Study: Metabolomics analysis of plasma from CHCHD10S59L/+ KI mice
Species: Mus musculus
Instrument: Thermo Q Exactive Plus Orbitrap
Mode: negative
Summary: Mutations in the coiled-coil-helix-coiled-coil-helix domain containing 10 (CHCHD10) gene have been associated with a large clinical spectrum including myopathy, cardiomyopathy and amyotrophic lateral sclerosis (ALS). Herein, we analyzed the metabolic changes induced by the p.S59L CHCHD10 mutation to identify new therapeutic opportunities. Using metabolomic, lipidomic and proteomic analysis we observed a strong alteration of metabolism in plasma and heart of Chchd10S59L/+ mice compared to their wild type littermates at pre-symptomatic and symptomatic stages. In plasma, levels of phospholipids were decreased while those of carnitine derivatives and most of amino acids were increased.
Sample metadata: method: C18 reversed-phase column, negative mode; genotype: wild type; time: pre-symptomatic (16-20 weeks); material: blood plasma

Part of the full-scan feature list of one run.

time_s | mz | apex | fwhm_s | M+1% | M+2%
814 | 283.228 | 1.8e5 | 4 | - | -
815 | 511.257 | 1.0e6 | 7 | - | -
815 | 677.310 | 7.8e5 | 5 | - | -
815 | 812.283 | 3.4e5 | 5 | 35 | -
815 | 323.260 | 2.1e5 | 4 | - | -
815 | 187.941 | 2.0e5 | 36 | - | -
815 | 223.181 | 1.1e6 | 13 | - | -
816 | 678.313 | 2.1e5 | 5 | - | -
816 | 694.265 | 2.0e5 | 4 | 51 | -
816 | 594.342 | 5.2e5 | 7 | 36 | -
816 | 224.129 | 3.7e5 | 8 | - | -
816 | 530.303 | 1.3e6 | 6 | - | -
816 | 612.262 | 9.3e5 | 6 | 38 | 14
816 | 626.277 | 9.3e5 | 6 | - | -
816 | 670.290 | 7.1e5 | 5 | - | -
816 | 463.292 | 6.5e5 | 4 | - | -
816 | 598.291 | 3.1e5 | 5 | 33 | -
817 | 89.023 | 1.1e6 | 17 | - | -
817 | 806.265 | 2.0e5 | 6 | - | -
817 | 256.156 | 4.1e5 | 6 | - | -
817 | 670.395 | 2.5e5 | 4 | - | -
817 | 680.250 | 1.9e5 | 6 | - | -
817 | 567.350 | 6.5e5 | 6 | - | -
817 | 481.314 | 6.3e5 | 5 | 22 | -
817 | 532.300 | 4.3e5 | 5 | - | -
817 | 255.233 | 3.4e5 | 5 | - | -
817 | 671.294 | 2.6e5 | 4 | - | -
817 | 577.374 | 2.5e5 | 4 | - | -
817 | 464.295 | 1.9e5 | 4 | - | -
818 | 627.279 | 3.3e5 | 6 | - | -
818 | 257.212 | 2.3e5 | 11 | - | -
818 | 68.994 | 1.2e6 | 8 | - | -
818 | 566.277 | 4.1e5 | 4 | 39 | -
819 | 391.289 | 2.7e5 | 12 | - | -
819 | 652.384 | 2.0e5 | 1 | - | -
819 | 718.247 | 6.4e5 | 3 | 25 | -
819 | 84.989 | 2.7e5 | 4 | - | -
819 | 489.363 | 2.1e5 | 1 | - | -
819 | 501.290 | 2.5e5 | 1 | - | -
820 | 325.185 | 2.2e5 | 5 | - | -
